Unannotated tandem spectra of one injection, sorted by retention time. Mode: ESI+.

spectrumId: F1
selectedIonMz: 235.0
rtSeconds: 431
| m/z | norm. int. |
| ----- | ----- |
| 164.9 | 4453 |
| 167.1 | 4118 |
| 192.9 | 9999 |
| 196.1 | 5126 |
| 198.9 | 5209 |
| 201.4 | 4707 |
| 216.9 | 6303 |
| 218.4 | 4790 |
| 222.9 | 4284 |
| 235.0 | 5043 |
$$$$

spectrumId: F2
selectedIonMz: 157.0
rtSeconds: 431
| m/z | norm. int. |
| ----- | ----- |
| 98.0 | 3571 |
| 107.0 | 9999 |
| 118.0 | 3142 |
| 120.9 | 5429 |
| 125.0 | 8212 |
| 134.0 | 5356 |
| 134.5 | 4570 |
| 143.0 | 4428 |
| 143.0 | 3786 |
| 147.0 | 4428 |
$$$$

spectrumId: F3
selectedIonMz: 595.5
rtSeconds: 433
| m/z | norm. int. |
| ----- | ----- |
| 142.1 | 4943 |
| 377.9 | 4174 |
| 464.9 | 5932 |
| 492.8 | 4394 |
| 501.3 | 5053 |
| 505.8 | 4943 |
| 516.8 | 4284 |
| 533.6 | 4284 |
| 547.9 | 4504 |
| 595.5 | 9999 |
$$$$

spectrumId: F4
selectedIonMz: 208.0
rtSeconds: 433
| m/z | norm. int. |
| ----- | ----- |
| 151.6 | 6401 |
| 167.0 | 9999 |
| 184.4 | 6298 |
| 185.0 | 7499 |
| 185.0 | 5698 |
| 186.0 | 5400 |
| 186.5 | 5800 |
| 192.5 | 5200 |
| 195.2 | 5097 |
| 204.6 | 5497 |
$$$$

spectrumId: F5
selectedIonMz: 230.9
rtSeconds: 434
| m/z | norm. int. |
| ----- | ----- |
| 160.7 | 5825 |
| 179.0 | 5273 |
| 200.9 | 5165 |
| 201.0 | 6371 |
| 201.1 | 8788 |
| 204.1 | 6923 |
| 210.9 | 9999 |
| 219.6 | 6044 |
| 228.3 | 5712 |
| 229.1 | 5273 |
$$$$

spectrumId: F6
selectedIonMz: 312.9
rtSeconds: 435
| m/z | norm. int. |
| ----- | ----- |
| 250.9 | 4948 |
| 251.9 | 7270 |
| 272.1 | 6362 |
| 273.6 | 5351 |
| 276.9 | 8583 |
| 291.4 | 6767 |
| 294.9 | 9999 |
| 300.2 | 6464 |
| 307.9 | 6362 |
| 313.2 | 5556 |
$$$$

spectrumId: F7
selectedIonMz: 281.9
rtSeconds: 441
| m/z | norm. int. |
| ----- | ----- |
| 134.9 | 6406 |
| 194.4 | 5629 |
| 231.9 | 5532 |
| 242.9 | 4853 |
| 247.1 | 6406 |
| 256.4 | 5341 |
| 259.9 | 4951 |
| 263.4 | 6215 |
| 269.9 | 9999 |
| 278.4 | 5727 |
$$$$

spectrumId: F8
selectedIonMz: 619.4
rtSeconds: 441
| m/z | norm. int. |
| ----- | ----- |
| 130.1 | 3017 |
| 278.2 | 2235 |
| 355.0 | 2235 |
| 447.9 | 2123 |
| 475.6 | 2514 |
| 516.8 | 2458 |
| 527.7 | 2012 |
| 529.1 | 2402 |
| 578.7 | 2066 |
| 619.4 | 9999 |
$$$$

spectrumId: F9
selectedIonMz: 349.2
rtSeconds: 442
| m/z | norm. int. |
| ----- | ----- |
| 230.9 | 2651 |
| 260.9 | 2837 |
| 264.9 | 2605 |
| 294.2 | 2744 |
| 316.9 | 2140 |
| 321.9 | 2279 |
| 327.0 | 2140 |
| 327.9 | 2558 |
| 349.1 | 2372 |
| 349.2 | 9999 |
$$$$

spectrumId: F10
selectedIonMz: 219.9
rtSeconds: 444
| m/z | norm. int. |
| ----- | ----- |
| 99.0 | 8930 |
| 134.0 | 8930 |
| 134.9 | 9828 |
| 144.9 | 8575 |
| 161.0 | 9289 |
| 166.9 | 9289 |
| 176.1 | 8575 |
| 178.9 | 8930 |
| 205.6 | 9999 |
| 217.0 | 9110 |
$$$$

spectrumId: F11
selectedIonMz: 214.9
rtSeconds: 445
| m/z | norm. int. |
| ----- | ----- |
| 144.0 | 6757 |
| 155.9 | 4594 |
| 164.9 | 5673 |
| 173.9 | 5673 |
| 176.9 | 5224 |
| 182.9 | 4685 |
| 193.0 | 6035 |
| 195.9 | 4956 |
| 200.9 | 9999 |
| 215.1 | 4775 |
$$$$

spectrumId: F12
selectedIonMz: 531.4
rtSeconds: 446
| m/z | norm. int. |
| ----- | ----- |
| 367.1 | 3029 |
| 388.5 | 3635 |
| 438.8 | 3332 |
| 465.3 | 4243 |
| 477.8 | 3274 |
| 484.2 | 3696 |
| 497.9 | 3091 |
| 507.8 | 3393 |
| 510.0 | 3213 |
| 531.4 | 9999 |
$$$$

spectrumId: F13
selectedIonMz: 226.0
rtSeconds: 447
| m/z | norm. int. |
| ----- | ----- |
| 117.0 | 1885 |
| 139.0 | 2192 |
| 155.9 | 2115 |
| 163.1 | 1885 |
| 167.0 | 2500 |
| 171.6 | 1961 |
| 174.0 | 2269 |
| 174.0 | 2230 |
| 185.0 | 9999 |
| 203.0 | 2038 |
$$$$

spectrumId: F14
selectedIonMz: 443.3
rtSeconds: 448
| m/z | norm. int. |
| ----- | ----- |
| 167.0 | 3779 |
| 313.2 | 3464 |
| 348.9 | 3623 |
| 357.9 | 3857 |
| 365.8 | 4172 |
| 387.9 | 3701 |
| 408.4 | 3623 |
| 421.2 | 3701 |
| 431.0 | 3464 |
| 443.3 | 9999 |
$$$$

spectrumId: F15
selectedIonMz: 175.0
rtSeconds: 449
| m/z | norm. int. |
| ----- | ----- |
| 118.7 | 4108 |
| 134.9 | 5683 |
| 135.0 | 4521 |
| 143.0 | 4040 |
| 144.0 | 3903 |
| 151.0 | 3698 |
| 157.0 | 8837 |
| 161.1 | 4453 |
| 162.0 | 5888 |
| 175.0 | 9999 |
$$$$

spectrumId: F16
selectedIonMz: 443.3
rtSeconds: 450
| m/z | norm. int. |
| ----- | ----- |
| 303.2 | 3903 |
| 321.8 | 6284 |
| 339.4 | 4570 |
| 342.9 | 3713 |
| 380.2 | 5048 |
| 382.9 | 4475 |
| 404.8 | 4570 |
| 419.2 | 3618 |
| 443.3 | 3618 |
| 443.3 | 9999 |
$$$$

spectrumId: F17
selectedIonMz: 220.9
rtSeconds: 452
| m/z | norm. int. |
| ----- | ----- |
| 134.9 | 9999 |
| 153.0 | 3403 |
| 153.0 | 3471 |
| 162.9 | 3193 |
| 182.9 | 3193 |
| 209.6 | 3542 |
| 214.0 | 3818 |
| 219.0 | 3264 |
| 219.1 | 3403 |
| 220.9 | 4306 |
$$$$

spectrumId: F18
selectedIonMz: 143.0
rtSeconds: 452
| m/z | norm. int. |
| ----- | ----- |
| 98.0 | 2820 |
| 104.0 | 7851 |
| 104.9 | 2751 |
| 113.0 | 2551 |
| 120.0 | 2685 |
| 121.0 | 2885 |
| 122.0 | 4765 |
| 131.9 | 2483 |
| 132.0 | 9999 |
| 134.0 | 3757 |
$$$$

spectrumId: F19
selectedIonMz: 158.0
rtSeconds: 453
| m/z | norm. int. |
| ----- | ----- |
| 107.0 | 2632 |
| 107.0 | 2106 |
| 116.0 | 2062 |
| 117.0 | 4956 |
| 117.9 | 3552 |
| 125.0 | 1974 |
| 134.0 | 9999 |
| 134.9 | 1930 |
| 143.0 | 3552 |
| 153.0 | 2324 |
$$$$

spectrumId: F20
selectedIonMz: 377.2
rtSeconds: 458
| m/z | norm. int. |
| ----- | ----- |
| 160.1 | 1950 |
| 262.1 | 1811 |
| 294.8 | 1986 |
| 294.9 | 1916 |
| 321.3 | 1847 |
| 324.4 | 2160 |
| 328.9 | 1916 |
| 352.9 | 2649 |
| 357.9 | 2405 |
| 377.2 | 9999 |
$$$$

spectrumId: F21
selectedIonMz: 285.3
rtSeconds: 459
| m/z | norm. int. |
| ----- | ----- |
| 198.9 | 5444 |
| 206.9 | 5248 |
| 210.1 | 5546 |
| 216.9 | 6733 |
| 226.1 | 5346 |
| 233.9 | 5546 |
| 252.8 | 5048 |
| 256.0 | 5048 |
| 259.9 | 5346 |
| 270.9 | 9999 |
$$$$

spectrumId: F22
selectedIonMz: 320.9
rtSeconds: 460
| m/z | norm. int. |
| ----- | ----- |
| 182.9 | 5771 |
| 229.2 | 5981 |
| 232.9 | 5873 |
| 253.0 | 6699 |
| 263.9 | 6596 |
| 290.9 | 9999 |
| 297.1 | 7421 |
| 300.9 | 6596 |
| 303.9 | 6699 |
| 309.0 | 6391 |
$$$$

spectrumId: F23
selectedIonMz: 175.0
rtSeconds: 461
| m/z | norm. int. |
| ----- | ----- |
| 103.3 | 4628 |
| 113.9 | 4443 |
| 117.9 | 4443 |
| 121.8 | 7221 |
| 139.0 | 5278 |
| 142.1 | 4907 |
| 143.0 | 5278 |
| 152.6 | 4721 |
| 157.0 | 6943 |
| 175.0 | 9999 |
$$$$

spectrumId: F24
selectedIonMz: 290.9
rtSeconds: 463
| m/z | norm. int. |
| ----- | ----- |
| 118.9 | 6762 |
| 192.9 | 7465 |
| 195.1 | 6479 |
| 214.9 | 5912 |
| 220.9 | 9999 |
| 230.9 | 7743 |
| 244.6 | 7885 |
| 256.6 | 6620 |
| 265.9 | 9013 |
| 266.0 | 6337 |
$$$$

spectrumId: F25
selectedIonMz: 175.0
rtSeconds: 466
| m/z | norm. int. |
| ----- | ----- |
| 107.0 | 4152 |
| 125.0 | 5761 |
| 139.0 | 4238 |
| 142.0 | 4067 |
| 146.1 | 3899 |
| 153.0 | 3728 |
| 157.0 | 9999 |
| 159.5 | 4914 |
| 167.0 | 4152 |
| 175.0 | 4152 |
$$$$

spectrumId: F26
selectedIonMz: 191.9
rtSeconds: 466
| m/z | norm. int. |
| ----- | ----- |
| 117.9 | 7904 |
| 134.9 | 5322 |
| 136.9 | 8066 |
| 158.5 | 6772 |
| 168.1 | 7582 |
| 170.1 | 7582 |
| 171.0 | 5644 |
| 176.1 | 8549 |
| 177.0 | 9999 |
| 178.0 | 8066 |
$$$$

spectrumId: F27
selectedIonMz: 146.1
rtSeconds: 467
| m/z | norm. int. |
| ----- | ----- |
| 100.1 | 3117 |
| 104.0 | 2337 |
| 106.0 | 2597 |
| 122.0 | 8051 |
| 124.0 | 2727 |
| 130.0 | 2531 |
| 132.0 | 6298 |
| 134.0 | 5517 |
| 134.9 | 2986 |
| 146.1 | 9999 |
$$$$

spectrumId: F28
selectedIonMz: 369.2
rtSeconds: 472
| m/z | norm. int. |
| ----- | ----- |
| 196.1 | 2524 |
| 290.7 | 2524 |
| 291.9 | 2766 |
| 318.6 | 2671 |
| 324.3 | 3154 |
| 335.7 | 2622 |
| 337.2 | 2379 |
| 345.0 | 2622 |
| 359.9 | 2427 |
| 369.2 | 9999 |
$$$$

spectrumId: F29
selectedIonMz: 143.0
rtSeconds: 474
| m/z | norm. int. |
| ----- | ----- |
| 100.1 | 3352 |
| 104.0 | 1999 |
| 122.0 | 9999 |
| 122.9 | 919 |
| 124.0 | 973 |
| 132.0 | 2270 |
$$$$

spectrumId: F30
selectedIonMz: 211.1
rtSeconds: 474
| m/z | norm. int. |
| ----- | ----- |
| 127.0 | 5463 |
| 134.0 | 5927 |
| 146.0 | 5371 |
| 146.6 | 5371 |
| 149.1 | 5834 |
| 157.9 | 5092 |
| 162.0 | 5000 |
| 176.0 | 9999 |
| 182.1 | 5000 |
| 185.1 | 5556 |
$$$$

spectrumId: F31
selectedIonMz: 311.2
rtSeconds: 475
| m/z | norm. int. |
| ----- | ----- |
| 125.5 | 2888 |
| 210.9 | 2834 |
| 240.9 | 2834 |
| 260.9 | 3110 |
| 264.1 | 3667 |
| 264.2 | 3278 |
| 272.9 | 2778 |
| 278.7 | 2778 |
| 294.9 | 3889 |
| 311.2 | 9999 |
$$$$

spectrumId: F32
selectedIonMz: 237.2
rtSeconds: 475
| m/z | norm. int. |
| ----- | ----- |
| 162.3 | 5366 |
| 198.9 | 5683 |
| 199.5 | 5053 |
| 201.0 | 6420 |
| 205.5 | 6420 |
| 209.9 | 5053 |
| 217.1 | 9999 |
| 235.2 | 6210 |
| 236.9 | 5366 |
| 237.2 | 5893 |
$$$$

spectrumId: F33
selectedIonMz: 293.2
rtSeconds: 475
| m/z | norm. int. |
| ----- | ----- |
| 116.1 | 2824 |
| 161.0 | 3056 |
| 192.1 | 2778 |
| 212.9 | 2917 |
| 237.2 | 4074 |
| 243.1 | 2546 |
| 252.4 | 2871 |
| 271.1 | 2453 |
| 272.2 | 3010 |
| 293.2 | 9999 |
$$$$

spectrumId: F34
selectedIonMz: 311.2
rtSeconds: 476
| m/z | norm. int. |
| ----- | ----- |
| 209.1 | 1193 |
| 223.6 | 1241 |
| 267.9 | 1527 |
| 293.2 | 3103 |
| 294.2 | 1241 |
| 294.2 | 1265 |
| 297.7 | 1193 |
| 309.1 | 1193 |
| 311.1 | 1265 |
| 311.2 | 9999 |
$$$$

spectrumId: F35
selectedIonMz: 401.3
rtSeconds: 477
| m/z | norm. int. |
| ----- | ----- |
| 217.2 | 1506 |
| 273.9 | 1534 |
| 293.2 | 8217 |
| 311.2 | 9999 |
| 312.2 | 1999 |
| 321.2 | 1506 |
| 329.2 | 4548 |
| 361.2 | 1726 |
| 380.7 | 1671 |
| 393.4 | 1561 |
$$$$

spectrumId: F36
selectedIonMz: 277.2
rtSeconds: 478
| m/z | norm. int. |
| ----- | ----- |
| 181.1 | 6103 |
| 209.1 | 5156 |
| 216.9 | 9579 |
| 223.1 | 5156 |
| 229.1 | 4946 |
| 232.9 | 5263 |
| 235.0 | 5790 |
| 255.1 | 9999 |
| 273.1 | 6313 |
| 277.2 | 7685 |
$$$$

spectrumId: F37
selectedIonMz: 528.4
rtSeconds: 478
| m/z | norm. int. |
| ----- | ----- |
| 255.2 | 4245 |
| 262.1 | 3767 |
| 269.1 | 3903 |
| 293.2 | 4931 |
| 301.2 | 3562 |
| 311.2 | 9999 |
| 312.2 | 4794 |
| 380.2 | 4040 |
| 411.9 | 3493 |
| 478.3 | 3903 |
$$$$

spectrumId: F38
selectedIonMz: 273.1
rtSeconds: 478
| m/z | norm. int. |
| ----- | ----- |
| 193.1 | 9721 |
| 194.1 | 6806 |
| 212.0 | 6664 |
| 213.9 | 7084 |
| 222.9 | 7914 |
| 228.0 | 8886 |
| 229.1 | 8056 |
| 232.1 | 8193 |
| 235.0 | 9999 |
| 263.1 | 6249 |
$$$$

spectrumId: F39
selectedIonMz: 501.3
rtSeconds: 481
| m/z | norm. int. |
| ----- | ----- |
| 155.1 | 4655 |
| 262.1 | 3620 |
| 333.0 | 3447 |
| 396.3 | 3964 |
| 412.1 | 5087 |
| 453.9 | 4655 |
| 456.1 | 3794 |
| 464.8 | 3879 |
| 499.3 | 3964 |
| 501.3 | 9999 |
$$$$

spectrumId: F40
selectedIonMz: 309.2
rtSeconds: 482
| m/z | norm. int. |
| ----- | ----- |
| 193.2 | 1142 |
| 217.1 | 1011 |
| 221.1 | 1099 |
| 229.9 | 1186 |
| 230.5 | 1406 |
| 265.9 | 1011 |
| 284.9 | 1802 |
| 304.9 | 1296 |
| 309.1 | 2197 |
| 309.2 | 9999 |
$$$$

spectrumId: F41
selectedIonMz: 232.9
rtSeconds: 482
| m/z | norm. int. |
| ----- | ----- |
| 113.2 | 5952 |
| 192.1 | 4792 |
| 194.1 | 5454 |
| 200.9 | 9999 |
| 201.1 | 5039 |
| 201.5 | 5288 |
| 203.6 | 4711 |
| 216.9 | 6860 |
| 217.9 | 4628 |
| 232.9 | 5869 |
$$$$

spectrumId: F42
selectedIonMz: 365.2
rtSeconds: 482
| m/z | norm. int. |
| ----- | ----- |
| 199.1 | 3879 |
| 211.6 | 3964 |
| 214.9 | 3879 |
| 262.5 | 4397 |
| 267.9 | 4311 |
| 288.9 | 4655 |
| 300.9 | 9999 |
| 305.8 | 4052 |
| 339.9 | 4311 |
| 359.2 | 3620 |
$$$$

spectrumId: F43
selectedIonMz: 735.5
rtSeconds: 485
| m/z | norm. int. |
| ----- | ----- |
| 175.1 | 3200 |
| 476.2 | 2300 |
| 567.8 | 2400 |
| 582.8 | 3249 |
| 627.2 | 2250 |
| 668.1 | 2250 |
| 682.4 | 2099 |
| 693.5 | 2450 |
| 714.7 | 2149 |
| 735.5 | 9999 |
$$$$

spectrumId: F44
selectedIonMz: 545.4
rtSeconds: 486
| m/z | norm. int. |
| ----- | ----- |
| 289.9 | 4953 |
| 293.2 | 6728 |
| 299.2 | 4392 |
| 311.2 | 7289 |
| 330.2 | 4580 |
| 360.9 | 4580 |
| 411.3 | 7758 |
| 469.2 | 5048 |
| 470.9 | 4111 |
| 545.4 | 9999 |
$$$$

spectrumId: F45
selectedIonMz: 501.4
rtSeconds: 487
| m/z | norm. int. |
| ----- | ----- |
| 330.9 | 3112 |
| 368.9 | 3112 |
| 385.6 | 3833 |
| 405.8 | 3593 |
| 414.8 | 2873 |
| 455.3 | 2993 |
| 468.6 | 3891 |
| 501.3 | 6528 |
| 501.4 | 9999 |
| 501.4 | 3891 |
$$$$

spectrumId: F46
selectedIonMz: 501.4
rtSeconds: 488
| m/z | norm. int. |
| ----- | ----- |
| 299.2 | 3171 |
| 304.9 | 3518 |
| 329.9 | 4897 |
| 357.9 | 3171 |
| 360.4 | 4138 |
| 407.5 | 4345 |
| 440.2 | 4138 |
| 462.8 | 3310 |
| 501.3 | 8139 |
| 501.4 | 9999 |
$$$$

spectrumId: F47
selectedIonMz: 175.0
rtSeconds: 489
| m/z | norm. int. |
| ----- | ----- |
| 99.0 | 4206 |
| 117.9 | 5419 |
| 121.0 | 5141 |
| 124.0 | 3925 |
| 126.0 | 5141 |
| 134.9 | 8598 |
| 158.0 | 4299 |
| 172.1 | 4111 |
| 175.0 | 9999 |
| 175.0 | 4392 |
$$$$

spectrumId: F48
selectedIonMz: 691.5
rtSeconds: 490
| m/z | norm. int. |
| ----- | ----- |
| 372.3 | 2514 |
| 402.2 | 2390 |
| 403.9 | 3711 |
| 549.4 | 3020 |
| 582.9 | 3774 |
| 587.2 | 2452 |
| 621.9 | 2578 |
| 622.7 | 3020 |
| 647.6 | 2578 |
| 691.5 | 9999 |
$$$$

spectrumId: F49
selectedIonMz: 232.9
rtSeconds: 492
| m/z | norm. int. |
| ----- | ----- |
| 168.9 | 8852 |
| 176.1 | 7377 |
| 179.3 | 8686 |
| 188.0 | 9833 |
| 188.2 | 7377 |
| 192.0 | 8852 |
| 193.9 | 7377 |
| 203.9 | 8359 |
| 209.9 | 9999 |
| 217.4 | 7377 |
$$$$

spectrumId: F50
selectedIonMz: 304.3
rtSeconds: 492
| m/z | norm. int. |
| ----- | ----- |
| 103.1 | 5297 |
| 239.9 | 6401 |
| 241.9 | 5400 |
| 244.9 | 5497 |
| 258.0 | 6298 |
| 266.3 | 5200 |
| 267.9 | 6098 |
| 268.9 | 6801 |
| 269.4 | 5200 |
| 304.3 | 9999 |
$$$$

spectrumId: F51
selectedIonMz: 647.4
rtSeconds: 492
| m/z | norm. int. |
| ----- | ----- |
| 324.1 | 1916 |
| 353.2 | 2036 |
| 468.8 | 3474 |
| 527.0 | 2754 |
| 527.7 | 2156 |
| 554.3 | 2634 |
| 570.2 | 2215 |
| 603.8 | 2335 |
| 628.1 | 2335 |
| 647.4 | 9999 |
$$$$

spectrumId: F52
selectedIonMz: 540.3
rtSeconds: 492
| m/z | norm. int. |
| ----- | ----- |
| 408.4 | 8549 |
| 433.2 | 7968 |
| 447.8 | 9999 |
| 451.9 | 6811 |
| 479.1 | 7099 |
| 493.8 | 9853 |
| 498.5 | 7245 |
| 499.8 | 7099 |
| 510.0 | 8114 |
| 511.1 | 7533 |
$$$$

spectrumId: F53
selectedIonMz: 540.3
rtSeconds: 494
| m/z | norm. int. |
| ----- | ----- |
| 203.1 | 3982 |
| 227.0 | 5463 |
| 422.2 | 3889 |
| 446.9 | 3796 |
| 449.3 | 4536 |
| 480.5 | 4721 |
| 498.5 | 4628 |
| 508.5 | 4167 |
| 510.0 | 4628 |
| 540.3 | 9999 |
$$$$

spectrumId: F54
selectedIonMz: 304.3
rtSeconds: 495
| m/z | norm. int. |
| ----- | ----- |
| 172.0 | 2634 |
| 206.9 | 2634 |
| 245.9 | 3054 |
| 246.9 | 2395 |
| 263.9 | 2754 |
| 267.6 | 3413 |
| 271.4 | 3293 |
| 278.2 | 3112 |
| 288.0 | 2395 |
| 304.3 | 9999 |
$$$$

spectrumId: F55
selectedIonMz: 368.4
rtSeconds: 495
| m/z | norm. int. |
| ----- | ----- |
| 229.0 | 2556 |
| 281.2 | 5742 |
| 290.9 | 2734 |
| 299.2 | 8070 |
| 305.6 | 2376 |
| 317.2 | 9999 |
| 317.4 | 2422 |
| 320.9 | 2646 |
| 338.9 | 2556 |
| 368.4 | 3945 |
$$$$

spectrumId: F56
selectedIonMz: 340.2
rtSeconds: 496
| m/z | norm. int. |
| ----- | ----- |
| 209.5 | 4426 |
| 243.1 | 3510 |
| 267.9 | 3740 |
| 276.4 | 4199 |
| 278.9 | 4045 |
| 294.9 | 4580 |
| 299.2 | 9999 |
| 300.4 | 3740 |
| 317.2 | 4426 |
| 327.9 | 4274 |
$$$$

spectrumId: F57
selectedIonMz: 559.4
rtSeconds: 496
| m/z | norm. int. |
| ----- | ----- |
| 161.0 | 2179 |
| 270.1 | 2563 |
| 319.2 | 2629 |
| 320.9 | 2435 |
| 343.2 | 2563 |
| 405.7 | 3332 |
| 413.2 | 2307 |
| 491.9 | 3525 |
| 527.1 | 2243 |
| 559.4 | 9999 |
$$$$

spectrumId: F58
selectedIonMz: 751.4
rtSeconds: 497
| m/z | norm. int. |
| ----- | ----- |
| 265.2 | 1514 |
| 299.9 | 1661 |
| 432.3 | 1572 |
| 636.7 | 1603 |
| 688.7 | 1514 |
| 709.2 | 1603 |
| 717.5 | 1958 |
| 749.6 | 1483 |
| 751.4 | 9999 |
| 751.5 | 1810 |
$$$$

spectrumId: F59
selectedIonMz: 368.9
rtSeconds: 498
| m/z | norm. int. |
| ----- | ----- |
| 285.4 | 7294 |
| 292.9 | 7024 |
| 299.2 | 7024 |
| 317.2 | 9999 |
| 318.2 | 7294 |
| 324.9 | 7159 |
| 334.5 | 8373 |
| 339.9 | 8373 |
| 350.2 | 6889 |
| 351.9 | 8778 |
$$$$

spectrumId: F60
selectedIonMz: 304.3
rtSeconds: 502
| m/z | norm. int. |
| ----- | ----- |
| 169.2 | 2790 |
| 182.0 | 2907 |
| 251.9 | 2790 |
| 252.4 | 2849 |
| 276.4 | 3838 |
| 281.9 | 4243 |
| 283.0 | 3547 |
| 290.9 | 2849 |
| 300.4 | 3139 |
| 304.3 | 9999 |
$$$$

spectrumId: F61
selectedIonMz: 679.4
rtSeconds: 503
| m/z | norm. int. |
| ----- | ----- |
| 115.5 | 2876 |
| 234.1 | 2876 |
| 418.9 | 2671 |
| 496.4 | 2671 |
| 507.4 | 3081 |
| 609.1 | 3012 |
| 636.4 | 3562 |
| 645.7 | 2876 |
| 676.5 | 2466 |
| 679.4 | 9999 |
$$$$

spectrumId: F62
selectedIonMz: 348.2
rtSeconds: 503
| m/z | norm. int. |
| ----- | ----- |
| 219.2 | 8432 |
| 249.1 | 5390 |
| 291.9 | 6567 |
| 299.9 | 6078 |
| 300.9 | 5097 |
| 312.4 | 5195 |
| 321.9 | 5488 |
| 330.4 | 5390 |
| 341.4 | 6371 |
| 348.2 | 9999 |
$$$$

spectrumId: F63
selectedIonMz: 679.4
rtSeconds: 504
| m/z | norm. int. |
| ----- | ----- |
| 175.1 | 3823 |
| 333.1 | 3457 |
| 556.4 | 2646 |
| 568.8 | 3457 |
| 615.7 | 2646 |
| 645.2 | 2793 |
| 677.4 | 3235 |
| 679.3 | 3457 |
| 679.4 | 9999 |
| 679.5 | 5737 |
$$$$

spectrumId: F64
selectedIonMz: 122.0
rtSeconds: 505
| m/z | norm. int. |
| ----- | ----- |
| 105.1 | 2259 |
| 106.0 | 791 |
| 106.1 | 2203 |
| 107.0 | 1752 |
| 107.1 | 2485 |
| 107.2 | 508 |
| 107.3 | 1299 |
| 108.1 | 2937 |
| 122.0 | 791 |
| 122.1 | 9999 |
$$$$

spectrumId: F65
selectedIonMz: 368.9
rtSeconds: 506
| m/z | norm. int. |
| ----- | ----- |
| 224.5 | 9169 |
| 245.9 | 8331 |
| 315.9 | 9664 |
| 318.9 | 7166 |
| 322.9 | 8000 |
| 332.4 | 7334 |
| 338.9 | 9169 |
| 344.9 | 9999 |
| 351.0 | 9831 |
| 361.4 | 7665 |
$$$$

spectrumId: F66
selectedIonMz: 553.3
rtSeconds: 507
| m/z | norm. int. |
| ----- | ----- |
| 220.9 | 3361 |
| 263.0 | 4311 |
| 460.8 | 3276 |
| 486.8 | 3706 |
| 521.9 | 4311 |
| 526.6 | 3361 |
| 550.9 | 4482 |
| 551.4 | 3447 |
| 551.7 | 3535 |
| 553.3 | 9999 |
$$$$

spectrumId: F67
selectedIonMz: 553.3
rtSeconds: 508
| m/z | norm. int. |
| ----- | ----- |
| 371.9 | 1600 |
| 408.8 | 1927 |
| 419.2 | 1709 |
| 460.8 | 1672 |
| 466.1 | 1672 |
| 489.8 | 1745 |
| 510.3 | 1637 |
| 522.9 | 1709 |
| 528.0 | 1564 |
| 553.3 | 9999 |
$$$$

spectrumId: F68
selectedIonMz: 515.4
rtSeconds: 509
| m/z | norm. int. |
| ----- | ----- |
| 175.1 | 2402 |
| 314.5 | 3039 |
| 371.4 | 2990 |
| 392.8 | 1960 |
| 402.8 | 1814 |
| 426.8 | 2303 |
| 452.8 | 2009 |
| 496.8 | 1960 |
| 510.5 | 2402 |
| 515.4 | 9999 |
$$$$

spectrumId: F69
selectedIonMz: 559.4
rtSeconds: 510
| m/z | norm. int. |
| ----- | ----- |
| 180.0 | 3801 |
| 365.8 | 4133 |
| 388.9 | 3718 |
| 450.8 | 3471 |
| 458.8 | 3884 |
| 463.8 | 3471 |
| 488.8 | 3718 |
| 498.8 | 3635 |
| 514.8 | 4711 |
| 559.4 | 9999 |
$$$$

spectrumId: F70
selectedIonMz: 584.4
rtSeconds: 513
| m/z | norm. int. |
| ----- | ----- |
| 265.2 | 5297 |
| 313.2 | 5000 |
| 407.9 | 4499 |
| 421.8 | 3899 |
| 446.9 | 4599 |
| 459.8 | 5497 |
| 487.8 | 4699 |
| 488.7 | 4499 |
| 525.7 | 7201 |
| 584.4 | 9999 |
$$$$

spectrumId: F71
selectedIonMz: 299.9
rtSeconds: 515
| m/z | norm. int. |
| ----- | ----- |
| 172.4 | 4326 |
| 212.9 | 4423 |
| 214.9 | 4807 |
| 225.9 | 5864 |
| 234.9 | 4904 |
| 240.4 | 4614 |
| 248.9 | 9999 |
| 272.9 | 4614 |
| 282.9 | 5478 |
| 290.9 | 4807 |
$$$$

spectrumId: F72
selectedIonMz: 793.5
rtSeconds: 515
| m/z | norm. int. |
| ----- | ----- |
| 122.6 | 3166 |
| 524.8 | 4084 |
| 576.8 | 3667 |
| 640.4 | 3833 |
| 711.5 | 3332 |
| 748.5 | 4250 |
| 758.3 | 3833 |
| 759.7 | 3415 |
| 760.4 | 3415 |
| 793.5 | 9999 |
$$$$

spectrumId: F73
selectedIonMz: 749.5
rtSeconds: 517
| m/z | norm. int. |
| ----- | ----- |
| 432.2 | 3281 |
| 469.6 | 4062 |
| 546.7 | 3359 |
| 588.8 | 3906 |
| 592.7 | 3828 |
| 595.4 | 4453 |
| 596.8 | 3281 |
| 627.8 | 4687 |
| 665.2 | 3593 |
| 749.5 | 9999 |
$$$$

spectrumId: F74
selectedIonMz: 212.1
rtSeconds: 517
| m/z | norm. int. |
| ----- | ----- |
| 144.0 | 4948 |
| 146.1 | 6908 |
| 166.9 | 5771 |
| 171.1 | 6493 |
| 173.0 | 7216 |
| 176.0 | 7734 |
| 200.9 | 9999 |
| 203.1 | 5771 |
| 207.2 | 5463 |
| 210.0 | 5463 |
$$$$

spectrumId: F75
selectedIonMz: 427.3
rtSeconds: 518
| m/z | norm. int. |
| ----- | ----- |
| 134.1 | 3086 |
| 204.9 | 3457 |
| 250.9 | 3025 |
| 261.9 | 4011 |
| 311.9 | 2964 |
| 355.9 | 3210 |
| 368.9 | 3147 |
| 375.7 | 3579 |
| 390.4 | 3396 |
| 427.3 | 9999 |
$$$$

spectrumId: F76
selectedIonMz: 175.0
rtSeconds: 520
| m/z | norm. int. |
| ----- | ----- |
| 117.5 | 6152 |
| 131.1 | 5493 |
| 132.4 | 5605 |
| 135.0 | 5605 |
| 139.0 | 4724 |
| 154.1 | 4834 |
| 155.0 | 6811 |
| 157.0 | 7363 |
| 175.0 | 9999 |
| 175.1 | 6811 |
$$$$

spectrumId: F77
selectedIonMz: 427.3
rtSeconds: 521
| m/z | norm. int. |
| ----- | ----- |
| 252.9 | 9999 |
| 276.9 | 8134 |
| 329.9 | 7626 |
| 339.2 | 9320 |
| 352.9 | 8134 |
| 380.9 | 8983 |
| 381.4 | 7963 |
| 390.6 | 8476 |
| 397.9 | 8476 |
| 427.3 | 8983 |
$$$$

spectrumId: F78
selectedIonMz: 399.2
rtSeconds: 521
| m/z | norm. int. |
| ----- | ----- |
| 286.2 | 6020 |
| 321.5 | 5161 |
| 330.0 | 6987 |
| 330.4 | 5053 |
| 331.9 | 5698 |
| 342.9 | 6020 |
| 353.9 | 5805 |
| 354.3 | 5161 |
| 385.7 | 5912 |
| 399.2 | 9999 |
$$$$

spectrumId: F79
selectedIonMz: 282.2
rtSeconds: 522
| m/z | norm. int. |
| ----- | ----- |
| 137.1 | 3291 |
| 197.1 | 3354 |
| 210.1 | 5742 |
| 223.1 | 3742 |
| 233.9 | 3484 |
| 239.0 | 3420 |
| 261.2 | 3420 |
| 269.9 | 3806 |
| 276.9 | 4257 |
| 282.2 | 9999 |
$$$$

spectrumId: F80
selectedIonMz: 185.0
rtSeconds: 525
| m/z | norm. int. |
| ----- | ----- |
| 116.0 | 4731 |
| 117.0 | 3659 |
| 133.0 | 4018 |
| 144.0 | 7231 |
| 144.0 | 5712 |
| 146.0 | 3840 |
| 146.0 | 3481 |
| 162.0 | 9999 |
| 179.0 | 4106 |
| 185.1 | 4375 |
$$$$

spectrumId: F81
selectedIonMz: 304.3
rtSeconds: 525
| m/z | norm. int. |
| ----- | ----- |
| 196.0 | 3396 |
| 197.0 | 3210 |
| 212.2 | 5742 |
| 242.9 | 2900 |
| 265.9 | 2654 |
| 268.4 | 2839 |
| 269.2 | 3457 |
| 276.9 | 2900 |
| 292.9 | 3457 |
| 304.3 | 9999 |
$$$$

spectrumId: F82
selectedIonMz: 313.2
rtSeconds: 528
| m/z | norm. int. |
| ----- | ----- |
| 203.6 | 4211 |
| 235.1 | 4360 |
| 269.9 | 4963 |
| 280.2 | 4360 |
| 281.1 | 4360 |
| 281.2 | 4211 |
| 295.2 | 7143 |
| 300.6 | 4587 |
| 311.3 | 4436 |
| 313.2 | 9999 |
$$$$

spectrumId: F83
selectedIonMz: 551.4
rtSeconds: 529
| m/z | norm. int. |
| ----- | ----- |
| 295.2 | 5209 |
| 313.2 | 8593 |
| 314.2 | 4577 |
| 321.9 | 4084 |
| 331.2 | 7392 |
| 332.2 | 4577 |
| 414.3 | 5141 |
| 422.4 | 9999 |
| 432.0 | 3942 |
| 518.9 | 4787 |
$$$$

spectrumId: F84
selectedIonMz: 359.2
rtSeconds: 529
| m/z | norm. int. |
| ----- | ----- |
| 262.9 | 3921 |
| 263.4 | 4480 |
| 295.2 | 6078 |
| 296.2 | 3999 |
| 313.2 | 8398 |
| 331.2 | 9999 |
| 331.3 | 6557 |
| 333.3 | 5678 |
| 339.4 | 4240 |
| 353.1 | 4318 |
$$$$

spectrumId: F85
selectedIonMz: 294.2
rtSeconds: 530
| m/z | norm. int. |
| ----- | ----- |
| 95.1 | 5156 |
| 164.0 | 5258 |
| 175.2 | 5463 |
| 227.0 | 5053 |
| 243.7 | 6801 |
| 251.9 | 5361 |
| 257.2 | 8246 |
| 286.1 | 5771 |
| 290.1 | 5566 |
| 294.2 | 9999 |
$$$$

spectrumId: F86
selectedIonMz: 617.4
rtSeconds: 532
| m/z | norm. int. |
| ----- | ----- |
| 164.9 | 1843 |
| 326.4 | 1936 |
| 413.7 | 1981 |
| 466.6 | 2580 |
| 539.2 | 2074 |
| 554.4 | 2442 |
| 573.4 | 1936 |
| 615.8 | 2027 |
| 617.4 | 9999 |
| 617.5 | 2074 |
$$$$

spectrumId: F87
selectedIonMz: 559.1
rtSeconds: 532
| m/z | norm. int. |
| ----- | ----- |
| 118.6 | 1005 |
| 288.9 | 980 |
| 302.9 | 1443 |
| 469.2 | 1056 |
| 514.8 | 1031 |
| 529.8 | 1263 |
| 534.3 | 1134 |
| 539.8 | 1083 |
| 559.1 | 9999 |
| 559.4 | 3557 |
$$$$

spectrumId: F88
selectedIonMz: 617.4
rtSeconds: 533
| m/z | norm. int. |
| ----- | ----- |
| 276.2 | 3845 |
| 296.0 | 5190 |
| 313.2 | 4038 |
| 385.0 | 3845 |
| 429.3 | 5771 |
| 453.9 | 5097 |
| 465.3 | 4135 |
| 552.8 | 4231 |
| 553.8 | 3845 |
| 617.4 | 9999 |
$$$$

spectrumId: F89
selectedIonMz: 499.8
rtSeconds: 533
| m/z | norm. int. |
| ----- | ----- |
| 311.3 | 3982 |
| 382.2 | 4321 |
| 399.2 | 9999 |
| 432.8 | 4238 |
| 446.8 | 3813 |
| 449.7 | 3813 |
| 454.2 | 3813 |
| 480.2 | 4492 |
| 497.3 | 4831 |
| 499.8 | 8813 |
$$$$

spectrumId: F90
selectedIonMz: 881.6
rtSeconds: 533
| m/z | norm. int. |
| ----- | ----- |
| 301.2 | 3696 |
| 407.8 | 4782 |
| 468.8 | 4021 |
| 750.6 | 4348 |
| 764.7 | 3803 |
| 775.7 | 3913 |
| 794.7 | 3803 |
| 810.6 | 4130 |
| 881.6 | 6088 |
| 881.6 | 9999 |
$$$$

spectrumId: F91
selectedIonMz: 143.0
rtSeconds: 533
| m/z | norm. int. |
| ----- | ----- |
| 102.0 | 3679 |
| 104.0 | 5039 |
| 104.0 | 2639 |
| 122.0 | 9999 |
| 122.0 | 3120 |
| 125.2 | 2400 |
| 132.0 | 3359 |
| 133.0 | 2639 |
$$$$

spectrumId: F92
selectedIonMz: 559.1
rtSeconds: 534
| m/z | norm. int. |
| ----- | ----- |
| 149.0 | 1608 |
| 288.9 | 1832 |
| 371.2 | 1511 |
| 447.0 | 1576 |
| 474.9 | 1576 |
| 481.0 | 1672 |
| 486.2 | 1800 |
| 556.8 | 1929 |
| 559.1 | 9999 |
| 559.4 | 2219 |
$$$$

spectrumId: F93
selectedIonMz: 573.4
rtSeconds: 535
| m/z | norm. int. |
| ----- | ----- |
| 337.2 | 1971 |
| 382.9 | 2500 |
| 397.4 | 2356 |
| 467.6 | 2115 |
| 468.0 | 2115 |
| 492.8 | 2259 |
| 529.8 | 2212 |
| 569.3 | 1971 |
| 573.0 | 2068 |
| 573.4 | 9999 |
$$$$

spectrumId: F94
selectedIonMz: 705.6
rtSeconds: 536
| m/z | norm. int. |
| ----- | ----- |
| 115.1 | 2942 |
| 159.1 | 2512 |
| 291.3 | 2727 |
| 398.3 | 2459 |
| 410.8 | 2834 |
| 427.1 | 2834 |
| 473.8 | 2566 |
| 654.7 | 2406 |
| 705.5 | 4599 |
| 705.6 | 9999 |
$$$$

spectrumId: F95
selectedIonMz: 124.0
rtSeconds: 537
| m/z | norm. int. |
| ----- | ----- |
| 104.0 | 2892 |
| 106.1 | 9999 |
| 107.1 | 6146 |
| 107.8 | 2771 |
| 108.1 | 4941 |
| 117.0 | 3254 |
| 122.1 | 9757 |
| 122.3 | 5662 |
| 124.0 | 4578 |
| 124.1 | 4820 |
$$$$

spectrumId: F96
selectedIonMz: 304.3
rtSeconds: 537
| m/z | norm. int. |
| ----- | ----- |
| 237.9 | 3156 |
| 240.9 | 3608 |
| 245.1 | 3759 |
| 246.9 | 3083 |
| 253.9 | 4511 |
| 260.4 | 3984 |
| 273.1 | 3156 |
| 283.0 | 3759 |
| 300.4 | 3532 |
| 304.3 | 9999 |
$$$$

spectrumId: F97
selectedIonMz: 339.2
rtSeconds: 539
| m/z | norm. int. |
| ----- | ----- |
| 192.0 | 1755 |
| 195.2 | 2163 |
| 212.9 | 1535 |
| 226.0 | 1473 |
| 269.1 | 1379 |
| 278.9 | 1505 |
| 286.1 | 1599 |
| 307.1 | 1473 |
| 321.2 | 4326 |
| 339.2 | 9999 |
$$$$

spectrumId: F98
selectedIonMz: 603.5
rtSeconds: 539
| m/z | norm. int. |
| ----- | ----- |
| 239.1 | 1053 |
| 251.2 | 996 |
| 321.2 | 7123 |
| 322.2 | 1302 |
| 339.2 | 9999 |
| 340.2 | 2221 |
| 357.2 | 2873 |
| 358.2 | 1494 |
| 603.4 | 2663 |
| 603.5 | 2605 |
$$$$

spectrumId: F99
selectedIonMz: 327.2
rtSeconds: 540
| m/z | norm. int. |
| ----- | ----- |
| 97.1 | 2500 |
| 163.1 | 3630 |
| 184.1 | 2856 |
| 195.0 | 2619 |
| 204.9 | 2856 |
| 285.0 | 2678 |
| 297.7 | 3630 |
| 312.1 | 2678 |
| 317.8 | 2856 |
| 327.2 | 9999 |
$$$$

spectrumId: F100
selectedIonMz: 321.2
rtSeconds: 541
| m/z | norm. int. |
| ----- | ----- |
| 112.0 | 7074 |
| 117.6 | 7690 |
| 137.4 | 7846 |
| 139.1 | 9999 |
| 173.1 | 7690 |
| 179.2 | 7690 |
| 185.1 | 7690 |
| 284.1 | 8612 |
| 319.3 | 8153 |
| 321.2 | 7690 |
$$$$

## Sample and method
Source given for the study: Montastraea annularis
Mass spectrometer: maXis
Method: maXis
Project: M annularis microbial community isolates
MassIVE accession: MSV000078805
